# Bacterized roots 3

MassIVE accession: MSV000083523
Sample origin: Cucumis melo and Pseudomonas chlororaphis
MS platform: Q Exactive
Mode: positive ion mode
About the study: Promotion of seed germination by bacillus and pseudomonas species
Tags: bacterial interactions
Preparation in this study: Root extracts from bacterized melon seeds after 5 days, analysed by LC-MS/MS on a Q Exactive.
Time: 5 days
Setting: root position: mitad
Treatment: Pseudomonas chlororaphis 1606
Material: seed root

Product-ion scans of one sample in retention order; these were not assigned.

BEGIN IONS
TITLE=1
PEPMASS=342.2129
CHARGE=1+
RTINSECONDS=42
89.0599 14
117.0911 5
135.1016 100
342.2122 17
END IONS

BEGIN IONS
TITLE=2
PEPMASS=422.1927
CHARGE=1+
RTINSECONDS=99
107.0492 100
108.0525 37
109.0549 11
END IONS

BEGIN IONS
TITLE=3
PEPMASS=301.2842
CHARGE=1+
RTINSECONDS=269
113.0597 19
240.2324 100
301.2849 11
END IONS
